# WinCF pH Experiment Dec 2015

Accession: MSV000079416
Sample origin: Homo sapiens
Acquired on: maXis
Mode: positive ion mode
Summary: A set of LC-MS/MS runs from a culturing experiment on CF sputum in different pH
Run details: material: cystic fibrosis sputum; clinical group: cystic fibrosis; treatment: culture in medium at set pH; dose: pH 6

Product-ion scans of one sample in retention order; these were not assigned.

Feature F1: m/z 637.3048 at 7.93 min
184.0729 (10) / 239.0431 (11) / 337.0214 (9) / 353.2640 (8)
354.2588 (11) / 363.2678 (8) / 393.0830 (17) / 525.1799 (36)
526.1782 (11) / 581.2432 (100) / 582.2407 (21) / 583.2480 (10)
635.3713 (9) / 637.3066 (26)

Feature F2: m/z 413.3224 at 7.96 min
119.0890 (14) / 121.0619 (11) / 136.1160 (12) / 147.0750 (11)
153.0551 (12) / 155.0045 (11) / 184.0704 (16) / 185.1595 (11)
199.1531 (16) / 264.2701 (18) / 278.1742 (12) / 337.2095 (12)
367.2028 (23) / 413.3214 (100)

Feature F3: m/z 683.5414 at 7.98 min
135.1132 (7) / 282.2472 (7) / 282.2706 (9) / 296.3389 (8)
339.1928 (6) / 350.3047 (9) / 351.2512 (25) / 353.2642 (100)
354.2683 (25) / 355.2835 (9) / 426.2400 (7) / 459.2996 (6)
679.3331 (6) / 680.4102 (9)

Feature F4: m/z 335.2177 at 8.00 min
117.9825 (6) / 142.0844 (6) / 149.1362 (6) / 151.0479 (5)
152.1052 (6) / 161.1315 (8) / 195.0874 (6) / 209.1058 (6)
224.1264 (100) / 225.1306 (12) / 230.1357 (5) / 245.0970 (6)
291.1669 (6) / 321.2051 (6)

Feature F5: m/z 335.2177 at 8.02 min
110.0995 (20) / 123.0803 (10) / 133.1059 (9) / 147.0799 (10)
154.0853 (11) / 178.1217 (10) / 183.1256 (10) / 183.1821 (10)
195.0930 (21) / 224.1266 (100) / 224.1647 (14) / 225.1269 (11)
319.2017 (11) / 333.3423 (10)

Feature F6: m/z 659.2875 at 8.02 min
264.2655 (39) / 267.1208 (51) / 268.1273 (22) / 302.1506 (16)
323.1877 (51) / 357.2461 (17) / 415.1720 (19) / 433.1869 (29)
471.2447 (17) / 502.5004 (17) / 521.5092 (18) / 527.3091 (27)
583.2543 (20) / 659.2856 (100)

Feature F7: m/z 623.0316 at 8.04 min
106.0513 (22) / 159.0750 (29) / 184.0753 (43) / 264.2699 (26)
265.1381 (23) / 282.0904 (23) / 305.2542 (23) / 343.1952 (91)
344.1953 (45) / 361.2045 (48) / 477.9842 (52) / 540.0065 (65)
559.4495 (22) / 623.0361 (100)

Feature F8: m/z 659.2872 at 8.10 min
264.2573 (17) / 267.1202 (100) / 268.1250 (16) / 319.1976 (30)
323.1815 (85) / 337.2083 (27) / 379.2762 (19) / 381.2939 (18)
415.1743 (15) / 471.2333 (15) / 520.5075 (21) / 521.5285 (15)
527.3005 (22) / 659.2872 (63)

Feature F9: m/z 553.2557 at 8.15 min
98.0604 (5) / 120.0906 (5) / 169.0655 (5) / 179.1765 (7)
225.0615 (5) / 278.1046 (5) / 286.3008 (8) / 371.2491 (5)
389.1716 (5) / 409.3635 (5) / 419.1804 (7) / 420.1811 (5)
551.6309 (6) / 553.2551 (100)

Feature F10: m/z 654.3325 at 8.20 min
124.0845 (27) / 258.2778 (17) / 264.2653 (16) / 267.1196 (16)
323.1797 (27) / 343.1440 (16) / 351.2559 (17) / 415.1709 (22)
527.3023 (19) / 553.2628 (15) / 581.2418 (78) / 582.2503 (22)
637.3044 (100) / 638.3009 (26)

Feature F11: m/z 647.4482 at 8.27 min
95.0873 (11) / 108.0897 (13) / 126.0577 (11) / 158.0887 (11)
264.2637 (13) / 265.2871 (11) / 271.2292 (14) / 335.2196 (100)
335.2837 (14) / 337.2226 (14) / 369.2090 (12) / 389.3560 (12)
581.2318 (19) / 637.3026 (16)

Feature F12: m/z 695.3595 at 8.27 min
116.0387 (17) / 184.0683 (21) / 188.1007 (13) / 265.1414 (14)
366.2827 (14) / 525.1761 (17) / 551.5220 (14) / 552.5419 (22)
581.2444 (93) / 582.2457 (23) / 637.3062 (100) / 638.3090 (52)
659.2859 (47) / 693.3512 (20)

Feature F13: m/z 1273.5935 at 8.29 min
378.2955 (5) / 581.2421 (10) / 614.4885 (6) / 635.3754 (7)
635.4799 (8) / 636.3621 (6) / 636.4014 (5) / 637.3045 (100)
637.3791 (9) / 638.3074 (61) / 639.3036 (19) / 659.2903 (6)
674.2343 (6) / 1072.0635 (7)

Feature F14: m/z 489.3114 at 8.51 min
127.0775 (14) / 144.9349 (13) / 157.0980 (14) / 158.9772 (12)
220.0733 (11) / 222.1602 (12) / 223.2014 (11) / 228.1167 (13)
257.1234 (12) / 324.2837 (13) / 359.2440 (12) / 360.2621 (12)
362.1814 (11) / 489.3112 (100)

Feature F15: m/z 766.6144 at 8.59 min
184.0714 (13) / 206.1504 (10) / 220.1628 (16) / 221.1734 (100)
222.1778 (29) / 250.1757 (79) / 251.1808 (13) / 266.1711 (39)
267.1737 (8) / 362.3037 (10) / 408.3032 (24) / 623.5020 (22)
624.5068 (15) / 625.5066 (10)

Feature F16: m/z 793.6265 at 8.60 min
184.0724 (70) / 185.0741 (23) / 204.0833 (18) / 220.1639 (21)
221.1733 (100) / 222.1769 (29) / 250.1768 (29) / 251.1740 (19)
266.1676 (27) / 363.3083 (14) / 381.3029 (17) / 408.3093 (20)
433.3237 (15) / 790.6235 (14)

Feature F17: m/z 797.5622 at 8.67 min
184.0736 (100) / 185.0767 (15) / 204.0850 (16) / 264.2660 (86)
265.2651 (15) / 381.2996 (24) / 437.3635 (12) / 439.2530 (14)
440.3196 (12) / 590.5831 (14) / 602.5864 (44) / 603.5979 (22)
620.5956 (38) / 782.6475 (11)

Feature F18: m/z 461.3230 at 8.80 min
98.0990 (18) / 138.0662 (9) / 172.1059 (8) / 198.8588 (8)
208.1485 (12) / 209.1391 (12) / 228.1919 (8) / 232.0458 (9)
360.3453 (10) / 415.3151 (9) / 421.2102 (10) / 425.3204 (8)
459.3488 (15) / 461.3249 (100)

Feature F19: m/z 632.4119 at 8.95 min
164.0068 (19) / 186.0819 (18) / 250.1770 (21) / 251.0919 (32)
266.1340 (59) / 269.0932 (19) / 286.3149 (24) / 293.1746 (18)
308.1479 (24) / 309.1536 (18) / 357.0696 (25) / 460.2689 (22)
630.4044 (27) / 632.4120 (100)

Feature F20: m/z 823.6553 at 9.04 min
123.0428 (7) / 184.0714 (48) / 286.3028 (9) / 316.1801 (6)
423.3218 (100) / 424.3250 (29) / 425.3283 (7) / 441.3283 (14)
442.3407 (8) / 469.2413 (6) / 596.2790 (6) / 627.5338 (6)
821.7735 (7) / 823.6511 (8)

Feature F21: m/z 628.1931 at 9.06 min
223.0623 (84) / 224.0662 (18) / 225.0423 (21) / 225.0604 (24)
266.1341 (19) / 266.9987 (21) / 285.0063 (29) / 286.3043 (38)
299.0603 (30) / 355.0684 (100) / 356.0668 (29) / 359.0245 (23)
371.0979 (25) / 463.3031 (17)

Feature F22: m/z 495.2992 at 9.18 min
109.0997 (10) / 171.0043 (9) / 205.1192 (12) / 254.2440 (25)
267.2884 (10) / 268.1601 (9) / 268.3001 (10) / 269.2788 (9)
272.2565 (10) / 368.1147 (10) / 391.2881 (13) / 433.2279 (13)
493.4039 (22) / 495.2978 (100)

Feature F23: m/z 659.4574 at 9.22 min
121.1035 (10) / 163.1489 (9) / 184.0708 (14) / 246.1500 (13)
269.1463 (9) / 274.1371 (8) / 292.1510 (16) / 311.2518 (26)
312.2622 (8) / 333.1462 (11) / 577.4525 (8) / 599.4346 (25)
600.4507 (12) / 659.4615 (100)

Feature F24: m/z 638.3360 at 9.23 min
184.0692 (34) / 215.1395 (19) / 271.2029 (53) / 278.1387 (18)
298.1634 (27) / 317.1866 (19) / 335.1845 (28) / 353.2029 (31)
453.1181 (32) / 477.3163 (50) / 509.1823 (100) / 565.2420 (41)
621.3148 (49) / 635.4131 (18)

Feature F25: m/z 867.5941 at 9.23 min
184.0717 (17) / 185.0757 (8) / 188.1061 (9) / 273.1245 (8)
391.2844 (10) / 413.2645 (10) / 474.3568 (25) / 475.3656 (7)
476.3696 (8) / 477.3177 (100) / 478.3247 (28) / 479.3355 (19)
495.3051 (10) / 621.3124 (7)

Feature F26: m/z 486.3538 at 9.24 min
95.0900 (9) / 165.1695 (7) / 214.0894 (9) / 219.2157 (12)
244.0961 (7) / 254.2472 (18) / 255.2553 (12) / 262.1036 (10)
361.1902 (9) / 369.3389 (9) / 374.2285 (86) / 375.2302 (16)
376.2410 (11) / 486.3520 (100)

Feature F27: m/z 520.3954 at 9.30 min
80.0134 (5) / 127.0888 (6) / 130.1623 (7) / 132.1010 (5)
166.0882 (7) / 240.2724 (6) / 254.2470 (100) / 255.2483 (28)
256.2668 (6) / 267.1537 (8) / 391.2806 (6) / 392.2800 (6)
459.3752 (5) / 520.3961 (75)

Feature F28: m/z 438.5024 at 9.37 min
93.0744 (5) / 95.0883 (4) / 100.0765 (4) / 127.0753 (3)
132.1035 (23) / 153.0876 (4) / 173.0434 (3) / 176.1507 (4)
231.1019 (4) / 240.1029 (4) / 242.2838 (4) / 295.0709 (4)
351.3454 (4) / 438.5024 (100)

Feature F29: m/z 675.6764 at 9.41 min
149.1317 (5) / 184.1691 (4) / 198.1823 (6) / 226.2155 (4)
255.2580 (3) / 303.3031 (10) / 304.3064 (4) / 321.3144 (25)
322.3171 (6) / 338.3407 (100) / 339.3443 (21) / 536.5005 (18)
537.5078 (8) / 538.5193 (6)

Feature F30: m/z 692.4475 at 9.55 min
184.0730 (20) / 251.0886 (38) / 252.0910 (14) / 253.0911 (13)
269.0992 (32) / 271.1112 (15) / 325.1649 (14) / 549.4873 (100)
550.5004 (22) / 610.4630 (13) / 631.4171 (36) / 632.4416 (20)
690.4860 (11) / 692.4493 (58)

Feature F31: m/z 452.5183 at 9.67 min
107.0836 (6) / 109.1069 (9) / 125.0955 (10) / 126.0622 (6)
139.1099 (8) / 214.2527 (6) / 215.2577 (6) / 228.2640 (8)
235.1296 (6) / 258.2756 (7) / 301.1447 (7) / 352.3822 (6)
415.3434 (7) / 452.5190 (100)

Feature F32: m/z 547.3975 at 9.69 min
137.1289 (40) / 254.2439 (26) / 282.2786 (34) / 312.1707 (26)
427.3608 (30) / 485.3968 (29) / 487.3752 (59) / 488.3800 (27)
489.4011 (29) / 506.3708 (28) / 508.5507 (32) / 545.3796 (26)
545.4400 (47) / 547.3948 (100)

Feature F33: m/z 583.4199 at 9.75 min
161.0621 (21) / 179.0710 (31) / 180.0725 (17) / 189.0534 (30)
197.0756 (23) / 207.0627 (50) / 225.0741 (100) / 226.0770 (39)
264.1193 (30) / 282.1403 (17) / 439.4113 (14) / 482.5194 (13)
500.3534 (17) / 581.3687 (13)

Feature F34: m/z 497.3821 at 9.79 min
98.1097 (15) / 109.0638 (85) / 109.1027 (11) / 135.0417 (21)
171.0721 (13) / 181.0480 (100) / 193.1563 (11) / 254.2809 (15)
307.1124 (11) / 383.2143 (13) / 383.2415 (12) / 454.3286 (17)
455.3226 (14) / 495.3481 (23)

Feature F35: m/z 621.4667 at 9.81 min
163.0764 (26) / 264.2625 (39) / 499.3781 (17) / 540.0037 (21)
559.3961 (63) / 560.3959 (17) / 561.3820 (18) / 561.4517 (23)
562.4439 (23) / 618.4274 (19) / 619.4176 (64) / 619.5223 (18)
619.5953 (17) / 621.4730 (100)

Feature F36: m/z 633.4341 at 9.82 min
124.0868 (43) / 125.0785 (29) / 241.0680 (37) / 264.2663 (28)
265.2851 (22) / 282.2708 (32) / 510.5616 (27) / 513.3976 (26)
521.3087 (28) / 573.4163 (57) / 587.4725 (22) / 631.4680 (31)
631.5511 (26) / 633.4359 (100)

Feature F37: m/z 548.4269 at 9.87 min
251.0495 (7) / 282.2786 (100) / 283.2788 (18) / 284.2806 (7)
363.1750 (13) / 419.2299 (11) / 427.4021 (6) / 485.3993 (6)
487.3748 (32) / 489.3946 (11) / 492.5488 (29) / 508.5470 (42)
546.4189 (12) / 548.4294 (69)

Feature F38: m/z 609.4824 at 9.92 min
102.0625 (8) / 125.0767 (11) / 150.0876 (18) / 174.1282 (14)
177.1269 (10) / 183.0665 (8) / 204.1368 (71) / 205.1395 (9)
276.1233 (100) / 277.1242 (20) / 294.1323 (15) / 350.1889 (11)
508.5512 (9) / 548.4405 (9)

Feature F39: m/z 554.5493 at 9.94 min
270.2771 (77) / 271.2796 (20) / 311.2937 (63) / 312.2985 (24)
372.3462 (9) / 441.2151 (9) / 458.4000 (7) / 492.5538 (6)
497.2769 (56) / 498.2828 (21) / 535.5607 (6) / 551.6297 (11)
552.6362 (12) / 554.5488 (100)

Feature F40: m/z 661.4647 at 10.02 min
124.0890 (15) / 139.0936 (17) / 163.0461 (18) / 164.0141 (21)
282.2744 (17) / 319.1106 (18) / 482.5309 (17) / 490.8043 (16)
601.4493 (20) / 602.4877 (19) / 603.4561 (23) / 659.4528 (16)
659.5304 (16) / 661.4743 (100)

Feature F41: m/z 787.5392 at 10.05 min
101.0594 (9) / 124.0819 (8) / 144.0820 (8) / 164.0071 (15)
165.1162 (12) / 184.0713 (100) / 185.0753 (8) / 264.2663 (13)
280.1708 (10) / 510.5620 (11) / 549.4238 (9) / 589.3970 (8)
649.5151 (9) / 667.4797 (8)

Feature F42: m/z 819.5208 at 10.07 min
117.0947 (13) / 154.0928 (11) / 184.0697 (11) / 186.0643 (11)
343.2326 (14) / 454.3122 (13) / 467.5400 (12) / 509.3005 (11)
550.2860 (11) / 762.5001 (13) / 763.4836 (12) / 816.5620 (45)
817.5663 (19) / 819.5211 (100)

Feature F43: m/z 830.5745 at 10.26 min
116.8861 (10) / 124.0836 (9) / 166.0959 (11) / 289.2166 (10)
295.1103 (12) / 296.1202 (10) / 350.1504 (10) / 395.1714 (11)
421.3570 (11) / 479.2418 (11) / 763.5108 (10) / 774.5607 (13)
828.5599 (100) / 830.5744 (85)

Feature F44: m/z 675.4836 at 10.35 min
126.1002 (11) / 166.1293 (19) / 391.2808 (14) / 457.4744 (14)
555.4496 (18) / 594.5063 (15) / 615.4699 (38) / 615.5620 (19)
615.6723 (16) / 617.5184 (17) / 671.2083 (14) / 673.4847 (22)
673.5480 (27) / 675.4824 (100)

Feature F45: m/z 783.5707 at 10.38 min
122.0986 (16) / 184.0713 (100) / 243.1371 (14) / 269.1050 (13)
292.1549 (13) / 293.1888 (14) / 324.3266 (14) / 448.4032 (15)
482.5632 (13) / 513.4446 (13) / 649.4637 (14) / 666.4869 (15)
725.5612 (15) / 726.5475 (13)

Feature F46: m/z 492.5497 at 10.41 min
95.0866 (11) / 107.0816 (9) / 121.1014 (9) / 144.8154 (9)
185.0732 (8) / 254.2533 (8) / 255.7294 (9) / 284.2953 (8)
324.3306 (15) / 463.5020 (9) / 489.3970 (10) / 490.3595 (8)
490.4046 (9) / 492.5506 (100)

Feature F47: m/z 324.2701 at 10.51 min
91.0527 (6) / 120.0448 (7) / 126.0398 (6) / 136.0832 (6)
177.9573 (6) / 183.1041 (6) / 196.0569 (6) / 238.0005 (8)
238.1078 (8) / 286.3264 (7) / 304.2414 (6) / 306.2175 (7)
322.2036 (6) / 324.2708 (100)

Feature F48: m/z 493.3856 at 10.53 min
95.0873 (8) / 184.0738 (12) / 233.1523 (9) / 242.2808 (18)
269.1349 (30) / 270.1432 (10) / 381.2594 (96) / 381.3225 (10)
382.2658 (27) / 383.2610 (9) / 405.2964 (9) / 431.3905 (9)
491.2983 (11) / 493.3850 (100)

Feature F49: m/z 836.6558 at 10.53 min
207.1314 (19) / 295.1174 (33) / 318.1592 (17) / 328.1491 (25)
346.1644 (63) / 347.1635 (18) / 364.1719 (70) / 365.1729 (22)
435.2968 (16) / 476.3073 (24) / 536.4445 (16) / 712.6755 (18)
834.5394 (33) / 836.6599 (100)

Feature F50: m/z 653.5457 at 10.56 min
161.0602 (7) / 179.0694 (12) / 190.1181 (6) / 192.1354 (8)
207.0649 (26) / 225.0734 (100) / 243.0854 (22) / 263.1069 (6)
264.1213 (66) / 265.1266 (13) / 280.1147 (8) / 282.1357 (13)
337.1960 (12) / 355.2106 (9)

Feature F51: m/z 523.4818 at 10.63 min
159.0350 (26) / 165.1570 (17) / 233.2222 (18) / 264.2638 (18)
284.2951 (22) / 322.3457 (100) / 323.3474 (25) / 336.3588 (25)
424.4133 (35) / 479.4168 (17) / 480.5148 (52) / 481.4342 (35)
491.1916 (17) / 523.4885 (27)

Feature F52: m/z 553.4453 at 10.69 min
109.0658 (18) / 153.0531 (13) / 181.0473 (84) / 182.0478 (13)
199.0571 (14) / 252.2672 (48) / 264.2670 (100) / 265.2698 (28)
270.2792 (17) / 282.2800 (29) / 311.2912 (11) / 533.5607 (10)
550.6311 (11) / 551.6280 (15)

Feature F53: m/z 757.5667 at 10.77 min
134.9979 (11) / 163.0004 (12) / 177.0861 (13) / 206.8943 (10)
207.1259 (13) / 223.0625 (23) / 253.0629 (11) / 299.0609 (18)
355.0721 (18) / 359.0109 (10) / 366.2336 (11) / 371.1019 (28)
429.0852 (23) / 757.5684 (100)

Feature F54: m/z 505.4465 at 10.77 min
121.1036 (54) / 123.1202 (65) / 124.0948 (62) / 163.1425 (58)
176.8666 (62) / 193.0902 (64) / 240.2664 (63) / 256.2635 (64)
282.2878 (57) / 387.1942 (53) / 397.2293 (54) / 463.3909 (55)
478.5223 (54) / 503.3009 (100)

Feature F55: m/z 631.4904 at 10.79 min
121.1255 (6) / 165.1597 (5) / 173.1287 (6) / 282.2744 (7)
319.2229 (12) / 353.3719 (6) / 373.2285 (5) / 375.2492 (7)
377.2675 (7) / 569.4892 (6) / 571.4979 (6) / 576.4944 (12)
629.4887 (8) / 631.4907 (100)

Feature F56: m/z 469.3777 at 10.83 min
105.0735 (22) / 106.0882 (20) / 228.2279 (18) / 241.2081 (30)
244.2613 (21) / 245.2622 (22) / 254.2458 (46) / 255.2519 (57)
272.2589 (35) / 287.1700 (30) / 432.3474 (20) / 466.5342 (91)
467.5372 (100) / 469.3772 (34)

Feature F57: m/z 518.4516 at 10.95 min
105.0732 (14) / 111.0801 (11) / 111.1178 (11) / 140.1436 (10)
210.1784 (10) / 270.3135 (17) / 281.0501 (10) / 405.3771 (11)
427.3896 (10) / 505.4991 (11) / 515.5457 (15) / 516.4023 (12)
516.5058 (12) / 518.4543 (100)

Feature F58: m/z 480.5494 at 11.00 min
97.1063 (4) / 123.1203 (4) / 235.2428 (4) / 242.2783 (4)
254.2827 (5) / 255.2849 (6) / 258.2837 (4) / 287.1654 (4)
353.0959 (4) / 433.3160 (4) / 440.3752 (4) / 464.5196 (5)
478.4355 (6) / 480.5491 (100)

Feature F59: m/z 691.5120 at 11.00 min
110.0998 (5) / 124.0861 (5) / 260.1356 (5) / 467.2595 (6)
494.5675 (8) / 550.5184 (6) / 552.5650 (5) / 577.3691 (8)
579.3883 (7) / 630.4651 (6) / 689.4951 (85) / 689.5677 (9)
689.8519 (6) / 691.5108 (100)

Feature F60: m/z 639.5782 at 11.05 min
120.0776 (9) / 124.0855 (19) / 135.1133 (11) / 217.9200 (9)
226.8695 (10) / 284.9122 (9) / 311.2159 (15) / 317.3160 (9)
336.3701 (14) / 337.3614 (12) / 494.5590 (10) / 495.4435 (9)
511.3661 (11) / 639.5775 (100)

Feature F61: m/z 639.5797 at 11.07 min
124.0882 (9) / 162.1336 (9) / 216.9177 (8) / 270.2808 (11)
291.0894 (10) / 322.8789 (8) / 349.2288 (9) / 352.1362 (9)
370.3271 (10) / 410.3674 (9) / 574.5215 (9) / 605.4605 (10)
637.5574 (9) / 639.5782 (100)

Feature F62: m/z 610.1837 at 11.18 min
147.0627 (21) / 149.0426 (19) / 221.0822 (45) / 239.0923 (39)
281.0504 (25) / 282.3157 (13) / 285.0056 (21) / 299.0606 (25)
300.0622 (26) / 355.0706 (100) / 356.0717 (25) / 357.0652 (26)
415.0368 (14) / 607.5143 (14)

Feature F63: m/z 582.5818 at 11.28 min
111.1200 (16) / 125.0934 (14) / 137.0335 (14) / 221.1455 (15)
242.2551 (14) / 264.2646 (52) / 283.3076 (16) / 298.3111 (70)
299.3181 (27) / 311.2937 (52) / 312.2897 (19) / 323.2006 (23)
580.3510 (19) / 582.5818 (100)

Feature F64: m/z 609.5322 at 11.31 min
124.0884 (11) / 135.1229 (13) / 243.0666 (13) / 267.0001 (18)
289.2984 (11) / 290.1884 (11) / 311.3358 (12) / 357.0760 (13)
369.2649 (11) / 415.0405 (14) / 418.9986 (13) / 606.5938 (12)
607.5120 (12) / 609.5308 (100)

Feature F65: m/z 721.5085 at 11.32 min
124.0883 (9) / 551.3281 (14) / 552.3327 (11) / 577.5203 (15)
578.5275 (8) / 579.5408 (9) / 607.3925 (63) / 608.3930 (27)
663.4564 (29) / 664.4592 (25) / 685.4321 (100) / 718.5562 (12)
718.6280 (9) / 719.5402 (13)

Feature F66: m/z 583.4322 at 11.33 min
213.0820 (11) / 268.3106 (11) / 281.1036 (10) / 282.3197 (11)
298.3074 (27) / 298.3382 (10) / 311.2925 (27) / 326.3048 (12)
483.3421 (29) / 484.3741 (12) / 498.3658 (50) / 499.3834 (11)
555.4351 (20) / 583.4349 (100)

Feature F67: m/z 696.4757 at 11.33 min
162.9980 (11) / 253.0703 (12) / 254.0793 (10) / 308.3858 (10)
309.1279 (14) / 379.1785 (9) / 495.2641 (10) / 552.3219 (9)
560.4999 (100) / 561.5012 (45) / 562.5087 (15) / 607.3902 (12)
608.3932 (13) / 663.4550 (15)

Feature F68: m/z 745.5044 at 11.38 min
164.0043 (11) / 208.8833 (15) / 601.5140 (11) / 603.5372 (14)
605.5626 (13) / 607.3919 (22) / 609.3797 (13) / 619.5402 (11)
663.4429 (12) / 663.4785 (16) / 682.2228 (10) / 685.4337 (100)
686.4379 (50) / 687.4407 (23)

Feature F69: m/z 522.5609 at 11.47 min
170.1555 (14) / 242.2836 (14) / 264.1841 (17) / 264.2669 (26)
282.2803 (25) / 328.0283 (14) / 399.1250 (18) / 403.3059 (15)
431.2030 (16) / 492.4391 (14) / 519.4384 (18) / 519.4827 (15)
520.5794 (98) / 522.5591 (100)

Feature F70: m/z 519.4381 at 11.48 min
219.0218 (16) / 242.9420 (16) / 253.2714 (17) / 254.2455 (24)
264.1841 (15) / 264.2676 (100) / 280.2604 (15) / 282.2761 (24)
283.2810 (17) / 397.3647 (25) / 442.8808 (18) / 516.5278 (18)
517.2808 (17) / 519.4441 (34)

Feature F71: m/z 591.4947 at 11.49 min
111.1172 (20) / 162.9950 (24) / 225.1151 (23) / 264.2664 (28)
307.2836 (29) / 309.2927 (27) / 326.3251 (21) / 529.4601 (46)
531.4752 (42) / 532.4808 (23) / 588.4999 (39) / 589.4391 (23)
589.4898 (56) / 591.4934 (100)

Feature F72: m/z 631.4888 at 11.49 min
105.0730 (11) / 123.0935 (14) / 255.1127 (11) / 325.3155 (11)
560.4418 (12) / 560.4997 (31) / 561.5003 (25) / 562.5093 (14)
571.4777 (26) / 572.4755 (13) / 573.4860 (17) / 574.4681 (13)
629.4777 (21) / 631.4874 (100)

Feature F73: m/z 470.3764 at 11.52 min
121.1013 (9) / 132.1032 (8) / 172.1169 (9) / 179.1792 (9)
224.0218 (9) / 244.2605 (8) / 255.0802 (8) / 287.1677 (8)
291.1907 (8) / 343.2101 (12) / 412.3464 (8) / 467.5275 (9)
467.5611 (10) / 470.3756 (100)

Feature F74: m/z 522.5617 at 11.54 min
95.0912 (10) / 132.9935 (11) / 213.1251 (10) / 254.2448 (17)
263.1995 (9) / 264.2673 (31) / 267.2886 (9) / 270.3192 (13)
271.3174 (9) / 371.3373 (10) / 518.4299 (11) / 520.4575 (12)
520.5810 (83) / 522.5615 (100)

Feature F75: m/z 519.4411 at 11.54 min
121.0991 (49) / 202.1182 (46) / 235.0868 (50) / 254.2498 (73)
264.2670 (100) / 282.2766 (71) / 282.3304 (52) / 390.3569 (55)
490.5484 (43) / 516.4785 (48) / 517.3170 (50) / 517.3687 (75)
517.4301 (45) / 517.4617 (43)

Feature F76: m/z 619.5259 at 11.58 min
121.0664 (3) / 214.0723 (3) / 279.2564 (4) / 494.5591 (4)
557.4502 (9) / 557.4840 (6) / 558.4576 (4) / 558.5046 (4)
559.5027 (35) / 560.5054 (17) / 561.5042 (4) / 617.4761 (14)
617.5818 (4) / 619.5264 (100)

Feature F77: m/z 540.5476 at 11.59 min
95.0912 (8) / 175.0140 (8) / 255.2908 (9) / 264.2670 (89)
265.2693 (20) / 266.2769 (9) / 282.2773 (21) / 283.2804 (8)
284.2950 (13) / 302.3048 (12) / 520.5114 (9) / 538.5451 (10)
538.5850 (8) / 540.5497 (100)

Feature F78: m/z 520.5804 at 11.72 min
121.1045 (13) / 124.0896 (9) / 254.2410 (11) / 257.1489 (9)
264.2661 (14) / 270.3145 (28) / 280.2602 (13) / 282.2689 (8)
502.4930 (9) / 503.5292 (11) / 505.5207 (9) / 518.4632 (19)
518.4952 (8) / 520.5824 (100)

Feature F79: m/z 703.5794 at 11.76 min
124.9997 (8) / 133.0905 (9) / 184.0709 (100) / 185.0722 (11)
191.0319 (9) / 243.1340 (8) / 283.2634 (8) / 295.1423 (10)
461.4643 (10) / 641.5407 (9) / 643.5839 (11) / 645.5375 (8)
701.5745 (20) / 703.5774 (21)

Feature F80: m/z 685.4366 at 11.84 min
147.0645 (12) / 164.0070 (18) / 231.1324 (12) / 239.2353 (14)
267.1330 (15) / 299.0663 (12) / 341.0206 (17) / 355.0677 (25)
357.0713 (12) / 615.4935 (48) / 615.5517 (12) / 616.4940 (29)
683.5943 (25) / 685.4370 (100)

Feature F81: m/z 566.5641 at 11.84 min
158.9626 (14) / 236.2316 (15) / 264.2668 (100) / 265.2697 (44)
268.3028 (16) / 282.2791 (32) / 282.3136 (53) / 283.3167 (23)
419.3847 (14) / 520.5815 (58) / 521.5886 (27) / 548.5739 (19)
564.6376 (14) / 566.5670 (56)

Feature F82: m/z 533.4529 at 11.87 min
142.9364 (73) / 149.0150 (69) / 264.2669 (81) / 265.2746 (84)
280.3071 (74) / 282.2875 (71) / 471.3066 (71) / 471.4389 (92)
487.4231 (73) / 494.5311 (84) / 530.5216 (69) / 531.4407 (79)
531.4986 (100) / 533.4449 (96)

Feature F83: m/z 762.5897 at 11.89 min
139.0746 (14) / 216.9232 (13) / 227.9455 (15) / 242.9233 (13)
313.2038 (13) / 409.7629 (14) / 562.5098 (14) / 641.5091 (19)
650.5518 (13) / 699.5558 (31) / 745.5074 (15) / 759.5780 (19)
760.5739 (100) / 762.5901 (72)

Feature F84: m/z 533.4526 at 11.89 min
96.0882 (43) / 121.0619 (71) / 126.1358 (43) / 137.0612 (39)
233.0794 (45) / 264.2695 (69) / 472.4074 (42) / 485.4059 (40)
494.5250 (60) / 530.5570 (71) / 531.1899 (45) / 531.3903 (58)
531.4383 (100) / 531.5336 (53)

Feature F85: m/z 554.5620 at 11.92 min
252.2680 (25) / 254.2879 (17) / 255.2906 (19) / 264.2660 (68)
265.2741 (15) / 278.2800 (19) / 283.3052 (23) / 296.3100 (16)
492.5424 (15) / 493.5486 (23) / 517.5023 (19) / 551.6221 (17)
552.5367 (20) / 554.5637 (100)

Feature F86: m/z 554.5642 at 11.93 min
97.0767 (10) / 132.0896 (11) / 147.1185 (12) / 242.2918 (12)
254.2839 (22) / 264.2669 (26) / 270.2740 (11) / 282.2717 (13)
298.3051 (12) / 367.2040 (10) / 516.5093 (11) / 534.5537 (11)
552.6429 (11) / 554.5668 (100)

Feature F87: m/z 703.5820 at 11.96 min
117.0905 (9) / 124.0886 (7) / 184.0728 (100) / 186.0735 (9)
217.2313 (7) / 223.0921 (6) / 259.2898 (7) / 337.1977 (7)
543.3465 (7) / 565.2679 (7) / 641.5415 (9) / 643.5943 (10)
701.5645 (24) / 701.6129 (11)

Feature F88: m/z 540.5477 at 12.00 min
138.1340 (4) / 141.1337 (5) / 197.0801 (4) / 245.1379 (4)
264.2708 (15) / 265.2724 (6) / 282.2783 (5) / 283.1703 (5)
284.2885 (8) / 302.3032 (5) / 308.3437 (5) / 494.5314 (4)
538.5377 (5) / 540.5505 (100)

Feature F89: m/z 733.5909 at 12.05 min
107.0529 (14) / 124.0838 (13) / 177.1127 (14) / 299.2006 (14)
300.1125 (17) / 373.0024 (16) / 468.9539 (13) / 511.5692 (16)
613.5538 (13) / 730.6006 (28) / 731.5652 (37) / 731.6167 (38)
731.7487 (16) / 733.5911 (100)

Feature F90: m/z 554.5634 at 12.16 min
111.1136 (8) / 210.0514 (9) / 234.1583 (10) / 237.1091 (8)
240.2663 (12) / 255.2837 (8) / 282.3165 (12) / 296.3347 (18)
492.5428 (11) / 534.5568 (18) / 551.6286 (11) / 552.0502 (9)
552.6386 (10) / 554.5647 (100)

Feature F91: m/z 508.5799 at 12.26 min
168.0511 (2) / 230.1146 (2) / 254.2458 (2) / 254.2824 (3)
256.2581 (4) / 258.2774 (4) / 282.3119 (4) / 284.2881 (3)
285.2965 (2) / 286.3042 (4) / 417.2127 (2) / 465.3135 (2)
505.5383 (3) / 508.5797 (100)
